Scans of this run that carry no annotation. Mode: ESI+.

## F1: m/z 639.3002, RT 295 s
**Top (> 50 %)** 639.2994
**High (20–50 %)** 211.0929, 227.1243, 637.3338
**Mid (5–20 %)** 133.0835, 167.1122, 177.1130, 207.1093, 239.1291, 353.1934, 391.2260, 445.1794, 452.1998, 636.3726

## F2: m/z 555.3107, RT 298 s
**Top (> 50 %)** 555.3137
**Mid (5–20 %)** 182.1160, 228.1353, 229.0915, 245.1307, 298.1739, 325.2220, 369.2048, 395.2038, 409.2162, 517.3152, 539.3589, 552.3078, 553.2679

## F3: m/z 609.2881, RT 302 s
**Top (> 50 %)** 609.2902
**Mid (5–20 %)** 155.0869, 159.1105, 209.0725, 230.2533, 271.1167, 305.1812, 415.0562, 421.1876, 422.1855, 423.2046, 573.3601, 607.3041, 607.3793

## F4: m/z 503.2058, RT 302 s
**Top (> 50 %)** 222.0688, 503.2092
**High (20–50 %)** 133.0632, 149.0644, 167.0691, 221.0971, 231.2502, 235.1018, 275.2447, 293.1188, 325.2084, 483.2625, 485.2428, 497.3638

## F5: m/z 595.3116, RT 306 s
**Top (> 50 %)** 595.3115
**Mid (5–20 %)** 111.0579, 115.0728, 131.0713, 171.0986, 209.0748, 213.1103, 215.1028, 337.1143, 377.1999, 407.2025, 409.2146, 493.2756, 593.3334

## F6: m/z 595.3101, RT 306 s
**Top (> 50 %)** 595.3102
**Mid (5–20 %)** 107.0922, 189.1196, 407.1996, 409.2198, 435.2001, 593.3260
**Low (≤ 5 %)** 133.0857, 177.1080, 223.1240, 227.1257, 243.1163, 410.2169, 479.2153

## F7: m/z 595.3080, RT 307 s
**Top (> 50 %)** 595.3109
**Mid (5–20 %)** 97.0623, 187.1015, 268.0781, 349.1989, 435.1917, 437.2122, 593.3234, 593.3873
**Low (≤ 5 %)** 181.0447, 263.1010, 453.2336, 523.2459, 579.3029

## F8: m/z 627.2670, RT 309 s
**Top (> 50 %)** 227.1278, 453.1757, 457.1765
**High (20–50 %)** 213.0452, 213.1071, 227.0630, 228.0612, 245.1411, 263.0855, 439.1587, 440.1704, 459.1895, 624.0312, 625.3677

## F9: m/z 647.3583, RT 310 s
**Top (> 50 %)** 227.1232, 415.2271, 441.2430, 459.2690, 611.3387
**High (20–50 %)** 193.1557, 213.1113, 332.2001, 335.2379, 397.2164, 440.2216, 627.3737, 630.3557, 647.3571

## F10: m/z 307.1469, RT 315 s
**Top (> 50 %)** 245.0695, 263.0779
**High (20–50 %)** 97.1005, 98.1078, 108.0486, 125.0975, 163.0769, 217.0713, 264.0696, 265.2144, 291.2087, 301.0941, 305.1307, 307.1479

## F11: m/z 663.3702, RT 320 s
**Top (> 50 %)** 227.1312, 397.2191, 415.2336, 585.3301
**High (20–50 %)** 127.0821, 189.1091, 205.1305, 245.1331, 398.2210, 429.2474, 549.3008, 567.3199, 586.3303, 603.3306

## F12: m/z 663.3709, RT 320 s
**Top (> 50 %)** 227.1297, 397.2334, 415.2268, 416.2283, 567.3065, 585.3350
**High (20–50 %)** 117.0877, 245.1377, 261.1492, 366.2151, 397.2210, 454.2486, 586.3286, 603.3432

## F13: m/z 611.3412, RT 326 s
**Top (> 50 %)** 611.3345
**Mid (5–20 %)** 95.0863, 133.0814, 189.1123, 227.1271, 251.1180, 251.2025, 253.1389, 291.1862, 311.1208, 451.2162, 509.3108, 597.3176, 609.3102

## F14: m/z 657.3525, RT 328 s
**Top (> 50 %)** 227.1225, 415.2298, 469.2349
**High (20–50 %)** 107.0869, 109.0649, 133.0968, 183.0839, 228.1263, 397.2198, 469.2711, 621.3154, 639.3303, 641.3499, 655.3459

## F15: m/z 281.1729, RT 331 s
**Top (> 50 %)** 281.1721
**Mid (5–20 %)** 150.0266, 175.1498, 179.1429, 193.0896, 225.1481, 231.1509, 264.0839, 264.2586, 279.2359

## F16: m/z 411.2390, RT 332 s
**Top (> 50 %)** 411.2339
**Mid (5–20 %)** 121.0967, 160.0608, 169.1078, 201.1505, 211.0906, 245.1247, 310.2769, 326.1633, 367.2958, 387.2218, 393.2696, 400.7356, 409.2335

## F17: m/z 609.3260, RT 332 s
**Top (> 50 %)** 609.3248
**High (20–50 %)** 607.3120
**Mid (5–20 %)** 193.0893, 209.1305, 210.1223, 213.1097, 227.1302, 339.2475, 421.2147, 423.2810, 435.1872, 435.2416, 453.2928, 607.3552

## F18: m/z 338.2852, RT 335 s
**Top (> 50 %)** 321.2652
**High (20–50 %)** 131.0878, 153.1301, 195.1223, 205.1207, 222.1151, 303.2459, 322.2707, 323.2668
**Mid (5–20 %)** 179.0664, 187.0912, 207.0958, 215.1981, 267.2610

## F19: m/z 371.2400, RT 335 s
**Top (> 50 %)** 371.2419
**Mid (5–20 %)** 125.0938, 127.1091, 171.1029, 189.1086, 201.1159, 224.1774, 255.2310, 351.2464
**Low (≤ 5 %)** 97.0996, 187.1486, 239.1578, 268.2561, 345.2074

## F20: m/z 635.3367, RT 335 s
**Top (> 50 %)** 635.3409
**Mid (5–20 %)** 105.0673, 175.1030, 189.0880, 249.1058, 267.1643, 297.1832, 373.2094, 447.2278, 475.2307, 476.2321, 547.2957, 597.3503, 633.3757

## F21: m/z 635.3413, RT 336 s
**Top (> 50 %)** 635.3412
**Mid (5–20 %)** 121.1005, 133.1054, 200.0657, 268.1658, 271.1529, 283.1226, 308.1882, 390.2418, 395.2337, 409.2108, 428.1729, 447.2405, 633.3228

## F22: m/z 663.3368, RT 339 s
**Top (> 50 %)** 663.3358
**Mid (5–20 %)** 249.1077, 475.2277
**Low (≤ 5 %)** 123.1165, 212.0961, 227.1259, 247.1270, 258.2734, 437.2161, 438.2192, 476.2389, 625.3920, 661.3167, 661.4025

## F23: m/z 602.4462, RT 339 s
**Top (> 50 %)** 227.1245, 569.3172, 602.4442
**High (20–50 %)** 117.0910, 177.1217, 189.1184, 195.1026, 223.1535, 228.1266, 279.1805, 397.2231, 415.2242, 415.2698, 600.3334

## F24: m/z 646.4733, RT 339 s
**Top (> 50 %)** 646.4718
**High (20–50 %)** 93.0755, 133.0835, 137.0993, 177.1105, 192.1131, 227.1313, 229.1383, 274.2343, 455.3264, 643.3342, 644.3790
**Mid (5–20 %)** 191.1504, 298.1456

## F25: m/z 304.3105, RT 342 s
**Top (> 50 %)** 91.0548, 212.2342
**Mid (5–20 %)** 213.2358
**Low (≤ 5 %)** 209.1808, 217.1000

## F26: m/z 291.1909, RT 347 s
**Top (> 50 %)** 291.1888
**Mid (5–20 %)** 219.1683, 273.1256

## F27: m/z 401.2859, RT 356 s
**Top (> 50 %)** 401.2872
**Mid (5–20 %)** 296.2936, 399.1763, 399.3569
**Low (≤ 5 %)** 89.0640, 175.0921, 179.0403, 209.1146, 226.1663, 231.1785, 237.1459, 263.0797, 297.2959, 363.2027

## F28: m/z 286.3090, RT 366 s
**Top (> 50 %)** 286.3073
**Mid (5–20 %)** 209.1781, 217.2032, 268.2927
**Low (≤ 5 %)** 269.0827

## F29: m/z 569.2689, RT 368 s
**Top (> 50 %)** 569.2693
**High (20–50 %)** 489.3086, 567.3132
**Mid (5–20 %)** 133.0878, 189.0490, 243.1616, 331.2057, 357.2254, 375.2348, 401.2480, 419.2638, 439.2207, 445.2881, 566.2927

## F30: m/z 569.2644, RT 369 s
**Top (> 50 %)** 569.2612
**High (20–50 %)** 233.0689, 489.3026, 567.3203
**Mid (5–20 %)** 113.0568, 150.0207, 189.0379, 191.1358, 243.1589, 251.0795, 286.3057, 429.3122, 550.3741, 552.2894

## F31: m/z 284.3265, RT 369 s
**Top (> 50 %)** 284.3301
**Low (≤ 5 %)** 128.0771, 135.1180, 154.1299, 169.1207, 237.1820, 237.2163, 243.1368, 265.2178, 269.2007, 279.8886

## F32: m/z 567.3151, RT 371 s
**Top (> 50 %)** 567.3128
**Mid (5–20 %)** 89.0590, 111.0831, 125.0947, 261.1759, 287.1415, 379.2114, 380.2120, 393.2154, 409.1793, 423.1960, 489.3159, 564.3240, 565.3516

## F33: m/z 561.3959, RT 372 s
**Top (> 50 %)** 561.3995
**High (20–50 %)** 227.1304, 383.2064
**Mid (5–20 %)** 123.0864, 177.1103, 196.1199, 213.1055, 251.1207, 291.1567, 301.1999, 401.2034, 402.2249, 483.3611, 559.3896

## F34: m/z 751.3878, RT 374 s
**Top (> 50 %)** 751.3887
**Mid (5–20 %)** 631.4401, 650.4500, 651.4545
**Low (≤ 5 %)** 177.1157, 227.1246, 625.3182, 632.4506, 633.4617, 649.4493, 671.5007, 748.4393, 749.4173, 749.4532

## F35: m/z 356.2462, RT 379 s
**Top (> 50 %)** 177.0915
**High (20–50 %)** 178.0903, 331.2952
**Mid (5–20 %)** 95.0191, 117.0763, 151.1445, 199.1110, 297.1887, 308.2692, 324.3228, 325.3026, 333.3129, 354.3206, 356.2434

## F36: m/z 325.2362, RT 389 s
**Top (> 50 %)** 141.1220, 142.9623, 155.1042, 183.1036, 263.1353, 279.2302, 305.1428, 307.2728, 309.2034, 323.2532
**High (20–50 %)** 95.0824, 210.0810, 289.1288, 289.2512

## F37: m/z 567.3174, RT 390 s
**Top (> 50 %)** 487.3605
**High (20–50 %)** 488.3549
**Mid (5–20 %)** 145.0507, 170.1135, 375.2236, 397.2430, 489.3451, 565.3650
**Low (≤ 5 %)** 89.0590, 91.0526, 189.1091, 282.2801, 326.2166, 385.2419

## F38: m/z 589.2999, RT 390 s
**Top (> 50 %)** 589.2997
**Mid (5–20 %)** 132.0806, 177.1128, 247.2018, 291.2317, 292.2352, 331.2213, 371.2402, 471.3606, 553.3355, 573.3594, 573.3967, 574.4149, 587.3982

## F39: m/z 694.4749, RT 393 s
**Top (> 50 %)** 694.4802
**Mid (5–20 %)** 692.4843
**Low (≤ 5 %)** 133.0848, 255.2233, 265.1641, 283.2628, 331.1704, 394.2099, 437.2204, 614.4859, 675.4833, 676.3597, 691.4337, 692.4210

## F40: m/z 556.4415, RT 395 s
**Top (> 50 %)** 539.4053
**High (20–50 %)** 89.0610, 133.0857, 177.1101, 540.4097
**Mid (5–20 %)** 113.1310, 221.1323, 257.2356, 258.2363, 283.1602, 301.2744, 327.2009, 371.2197, 541.4344

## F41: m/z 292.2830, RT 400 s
**Top (> 50 %)** 275.2593
**High (20–50 %)** 95.0861, 107.0686
**Mid (5–20 %)** 89.0551, 166.1701, 207.2057, 247.1259, 276.2606

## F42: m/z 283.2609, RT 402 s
**Top (> 50 %)** 283.2572
**High (20–50 %)** 83.0877, 111.1188, 113.1028, 176.1489, 211.1610
**Mid (5–20 %)** 232.7710, 264.2432, 265.2545
**Low (≤ 5 %)** 267.7205

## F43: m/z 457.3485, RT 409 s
**Top (> 50 %)** 457.3472
**High (20–50 %)** 455.3405
**Mid (5–20 %)** 153.1277, 161.0899, 161.1336, 175.1266, 179.1748, 186.0722, 193.1565, 235.1649, 237.1730, 264.2579, 441.3227, 455.2865

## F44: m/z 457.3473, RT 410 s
**Top (> 50 %)** 457.3516
**Mid (5–20 %)** 95.0863, 125.0586, 143.0625, 151.1092, 201.1577, 233.1535, 337.2390, 398.2032, 413.1700, 440.3192, 455.1579, 455.3268, 455.3586

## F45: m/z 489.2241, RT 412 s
**Top (> 50 %)** 105.0695, 487.3584
**High (20–50 %)** 119.0476, 249.1062
**Mid (5–20 %)** 101.0646, 133.0874, 143.0641, 184.0971, 197.1183, 199.1508, 209.0684, 229.0947, 347.2140, 369.1626

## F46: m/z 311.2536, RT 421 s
**Top (> 50 %)** 311.2516
**Mid (5–20 %)** 167.1369, 173.1305, 181.1590, 187.1508, 199.1685, 238.0970, 275.2680, 276.1963, 293.2361, 294.2882, 295.2631
**Low (≤ 5 %)** 195.1768, 277.2455

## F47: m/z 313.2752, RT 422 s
**Top (> 50 %)** 313.2776
**High (20–50 %)** 311.2476
**Mid (5–20 %)** 109.0999, 123.1145, 125.0934, 155.1833, 163.1481, 177.1665, 242.1617, 243.1682, 271.1228, 311.2988

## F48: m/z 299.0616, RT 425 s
**Top (> 50 %)** 299.0607
**High (20–50 %)** 283.0282
**Mid (5–20 %)** 109.1054, 135.0822, 199.1634, 210.9932, 225.0418, 253.1854, 256.2661, 257.2717, 266.9992, 268.9966, 283.1056, 286.0261

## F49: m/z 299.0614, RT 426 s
**Top (> 50 %)** 299.0600
**High (20–50 %)** 256.2608
**Mid (5–20 %)** 181.1515, 209.0118, 238.9704, 249.9873, 265.0175, 266.0142, 267.0014, 267.9996, 268.9966, 281.0548, 282.0545, 283.0324

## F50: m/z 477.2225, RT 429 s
**Top (> 50 %)** 477.2256
**High (20–50 %)** 279.0651
**Mid (5–20 %)** 139.1070, 251.0428, 280.0661, 303.2841, 307.1100, 363.1832, 364.1773, 417.2294, 419.2376, 420.2293, 471.2976, 475.2808

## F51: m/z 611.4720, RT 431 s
**Top (> 50 %)** 611.4785
**High (20–50 %)** 133.0838, 177.1107, 221.1385, 311.2958
**Mid (5–20 %)** 131.0695, 173.1276, 197.2220, 233.1124, 269.2453, 283.2558, 285.2719, 329.3053, 421.3471

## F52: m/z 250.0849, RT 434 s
**Top (> 50 %)** 232.0730, 250.0818
**High (20–50 %)** 105.0333, 203.0702, 204.0826, 233.0710
**Mid (5–20 %)** 157.9901, 176.0648, 177.1229, 189.1626, 190.0496, 195.0599, 210.1000, 245.1091

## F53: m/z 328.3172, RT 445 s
**Top (> 50 %)** 256.2642
**High (20–50 %)** 100.0792, 123.1094, 135.1142, 166.0869, 205.0922, 215.1249
**Mid (5–20 %)** 137.1295, 190.8963, 239.2361, 251.0441, 295.3012, 311.1318, 313.2384

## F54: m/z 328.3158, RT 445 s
**Top (> 50 %)** 256.2629
**High (20–50 %)** 93.0341, 97.0959, 109.0990, 207.1220, 257.2685, 303.2780, 311.2932, 312.2996, 326.2704
**Mid (5–20 %)** 128.1114, 259.3177, 267.2545, 312.1368

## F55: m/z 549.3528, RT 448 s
**Top (> 50 %)** 549.3538
**Mid (5–20 %)** 110.0744, 159.1136, 182.0824, 183.0553, 185.1190, 186.1122, 265.0811, 277.1011, 291.1055, 311.2899, 409.1974, 411.1915, 461.3134

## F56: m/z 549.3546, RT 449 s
**Top (> 50 %)** 549.3519
**High (20–50 %)** 265.0795
**Mid (5–20 %)** 95.0865, 185.1164, 223.1222, 233.1212, 283.2637, 311.2787, 405.2328, 409.1938
**Low (≤ 5 %)** 117.0361, 210.1122, 312.3027, 386.3135

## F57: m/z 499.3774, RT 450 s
**Top (> 50 %)** 499.3730
**High (20–50 %)** 189.1631
**Mid (5–20 %)** 95.0812, 109.1012, 187.1517, 191.1763, 209.1115, 221.1358, 235.0961, 235.1680, 249.1829, 380.3331, 439.3678, 497.3403

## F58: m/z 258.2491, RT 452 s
**Top (> 50 %)** 258.2490
**High (20–50 %)** 97.1035, 103.0735, 139.1117
**Mid (5–20 %)** 85.1025, 97.0691, 110.1037, 113.0562, 121.1004, 125.0897, 163.1416, 171.0538, 173.1510, 205.1817

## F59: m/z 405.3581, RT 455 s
**Top (> 50 %)** 195.1246, 405.3611
**High (20–50 %)** 89.0605, 133.0870, 177.1108, 196.1232, 283.2584
**Mid (5–20 %)** 113.1310, 149.0231, 165.0131, 178.1130, 343.3085, 361.3319, 403.2556

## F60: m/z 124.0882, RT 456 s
**Top (> 50 %)** 124.0864
**Low (≤ 5 %)** 113.9167

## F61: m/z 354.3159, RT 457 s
**Top (> 50 %)** 331.3004, 332.3042, 354.3195
**High (20–50 %)** 313.2948
**Mid (5–20 %)** 97.0996, 117.0695, 139.1404, 153.1703, 195.1828, 197.1507, 223.2412, 296.1557, 335.2947, 349.3106

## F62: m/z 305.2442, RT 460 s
**Top (> 50 %)** 198.0925, 243.1005

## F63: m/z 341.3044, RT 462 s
**Top (> 50 %)** 341.3008
**High (20–50 %)** 137.1302, 163.1450, 282.0660, 283.2583, 286.2763
**Mid (5–20 %)** 127.0305, 182.1490, 281.1468, 321.3138, 325.2092, 325.3070, 339.1652, 339.2959

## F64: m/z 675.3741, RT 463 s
**Top (> 50 %)** 675.3755
**High (20–50 %)** 555.4359
**Mid (5–20 %)** 95.0541, 175.0010, 247.1127, 295.1431, 307.1431, 311.2899, 393.3809, 556.4308, 657.4655, 671.9102, 672.4952, 673.4475

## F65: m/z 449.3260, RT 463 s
**Top (> 50 %)** 449.3228
**Mid (5–20 %)** 115.0696, 155.0692, 155.1406, 167.1004, 307.2647, 447.3584
**Low (≤ 5 %)** 157.0903, 195.0951, 203.1799, 297.2869, 327.2076, 395.1670, 430.3792

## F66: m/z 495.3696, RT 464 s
**Top (> 50 %)** 143.1148, 381.2777
**High (20–50 %)** 123.0654, 124.0488, 171.0947, 182.1216, 212.1356, 214.0657, 272.1494, 393.2866, 423.2803, 440.3112, 453.3412, 493.4205

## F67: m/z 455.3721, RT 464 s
**Top (> 50 %)** 455.3656
**High (20–50 %)** 453.3348
**Mid (5–20 %)** 97.0995, 143.1036, 181.1266, 199.1336, 218.1628, 227.1656, 229.2022, 239.0922, 240.2059, 340.2466, 385.1977, 420.3583

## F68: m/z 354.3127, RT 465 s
**Top (> 50 %)** 331.3003
**High (20–50 %)** 313.2902
**Mid (5–20 %)** 117.0707, 314.2892, 332.3045, 349.3179
**Low (≤ 5 %)** 79.0228, 89.0406, 95.0175, 131.0868, 145.1014, 167.1809, 183.1575, 333.3071

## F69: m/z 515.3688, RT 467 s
**Top (> 50 %)** 191.1794, 515.3672
**High (20–50 %)** 161.1314, 166.1764, 174.1327, 177.1623, 187.1476, 189.1633, 205.1579, 267.2692, 395.3260, 455.3494, 483.3576, 497.3791

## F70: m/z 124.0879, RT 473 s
**Top (> 50 %)** 124.0865
**Low (≤ 5 %)** 124.0414, 124.1273, 124.5137

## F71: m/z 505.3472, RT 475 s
**Top (> 50 %)** 505.3523
**Mid (5–20 %)** 81.0703, 95.0534, 147.1138, 161.0571, 181.0424, 223.1284, 248.1382, 445.3336, 471.3133, 487.4383, 502.3474, 503.3736
**Low (≤ 5 %)** 249.1101

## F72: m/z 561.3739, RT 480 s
**Top (> 50 %)** 561.3780
**Mid (5–20 %)** 99.0745, 101.0620, 135.0787, 143.1098, 169.0836, 181.0789, 249.1046, 250.1141, 295.1516, 323.1905, 445.3689, 559.4086
**Low (≤ 5 %)** 483.3801

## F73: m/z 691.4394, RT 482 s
**Top (> 50 %)** 691.4402
**Mid (5–20 %)** 209.0776, 505.3445, 689.4627
**Low (≤ 5 %)** 210.0876, 397.2276, 435.2025, 437.2132, 483.3716, 484.3633, 504.3292, 506.3500, 653.4827, 689.5247

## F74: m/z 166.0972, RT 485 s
**Top (> 50 %)** 166.0954
**Mid (5–20 %)** 124.0885, 125.0904

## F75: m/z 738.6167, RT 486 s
**Top (> 50 %)** 145.1217
**High (20–50 %)** 146.1259, 289.2385, 311.2946, 721.5812, 738.6144
**Mid (5–20 %)** 177.1063, 211.0011, 218.1252, 433.3523, 505.4104, 722.6060, 735.4493, 736.4738

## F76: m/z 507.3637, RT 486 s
**Top (> 50 %)** 507.3661
**Mid (5–20 %)** 117.0993, 212.0448, 311.2909, 312.2907, 362.2118, 485.2517, 505.3249
**Low (≤ 5 %)** 182.0836, 187.1141, 199.1285, 219.1379, 225.1023, 251.2696

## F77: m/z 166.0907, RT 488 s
**Top (> 50 %)** 124.0902
**High (20–50 %)** 120.0829, 125.0694, 125.0872
**Mid (5–20 %)** 124.1668

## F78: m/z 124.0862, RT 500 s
**Top (> 50 %)** 124.0869
**Mid (5–20 %)** 123.0930, 124.0381

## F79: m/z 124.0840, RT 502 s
**Top (> 50 %)** 124.0871
**Low (≤ 5 %)** 83.0596

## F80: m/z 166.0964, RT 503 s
**Top (> 50 %)** 166.0956
**High (20–50 %)** 124.0857
**Mid (5–20 %)** 125.0895
**Low (≤ 5 %)** 125.0726

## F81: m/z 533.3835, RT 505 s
**Top (> 50 %)** 533.3822
**Mid (5–20 %)** 161.1353, 265.0779, 531.3735
**Low (≤ 5 %)** 101.0675, 130.0950, 180.1104, 185.1116, 205.0884, 232.1972, 281.1216, 391.2272, 453.8614, 531.2863

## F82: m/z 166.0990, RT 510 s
**Top (> 50 %)** 166.0966
**High (20–50 %)** 124.0857
**Mid (5–20 %)** 125.0845

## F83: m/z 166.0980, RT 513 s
**Top (> 50 %)** 166.0952
**High (20–50 %)** 124.0857
**Mid (5–20 %)** 83.0618, 151.0105
**Low (≤ 5 %)** 125.0542, 125.0768, 161.9118

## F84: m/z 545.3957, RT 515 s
**Top (> 50 %)** 545.3947
**High (20–50 %)** 265.0783, 405.2367
**Mid (5–20 %)** 185.1136, 406.2428
**Low (≤ 5 %)** 101.0744, 107.9698, 108.0928, 125.0854, 233.1141, 266.0862, 267.0852, 342.3136, 441.2995

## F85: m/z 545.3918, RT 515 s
**Top (> 50 %)** 545.3929
**High (20–50 %)** 405.2348
**Mid (5–20 %)** 185.1137, 265.0804, 406.2384
**Low (≤ 5 %)** 117.0915, 123.0384, 126.0698, 250.1125, 255.0761, 266.0860, 267.1702, 280.2558, 349.1974

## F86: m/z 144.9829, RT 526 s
**Top (> 50 %)** 121.9656, 144.9795
**High (20–50 %)** 103.0560, 104.0489
**Mid (5–20 %)** 103.9473

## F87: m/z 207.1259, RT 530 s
**Top (> 50 %)** 207.1233
**High (20–50 %)** 165.1109, 166.0986
**Mid (5–20 %)** 148.0850, 190.0949
**Low (≤ 5 %)** 165.0924

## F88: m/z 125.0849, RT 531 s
**Top (> 50 %)** 125.0880
**Mid (5–20 %)** 123.0903

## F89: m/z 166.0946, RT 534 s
**Top (> 50 %)** 124.0861, 166.0974
**Low (≤ 5 %)** 120.1519

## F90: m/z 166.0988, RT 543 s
**Top (> 50 %)** 166.0966
**High (20–50 %)** 124.0830
**Mid (5–20 %)** 125.0904
**Low (≤ 5 %)** 125.0458, 148.0872, 149.0694

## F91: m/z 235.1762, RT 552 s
**Top (> 50 %)** 235.1792
**Mid (5–20 %)** 86.0873, 86.0987, 87.9819, 163.0638, 190.1283, 191.0055, 233.1682
**Low (≤ 5 %)** 122.0175, 168.0517

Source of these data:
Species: Homo sapiens
Acquired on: maXis
Preparation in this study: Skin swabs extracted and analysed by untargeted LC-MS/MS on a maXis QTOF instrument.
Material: skin swab
Clinical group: healthy
Study: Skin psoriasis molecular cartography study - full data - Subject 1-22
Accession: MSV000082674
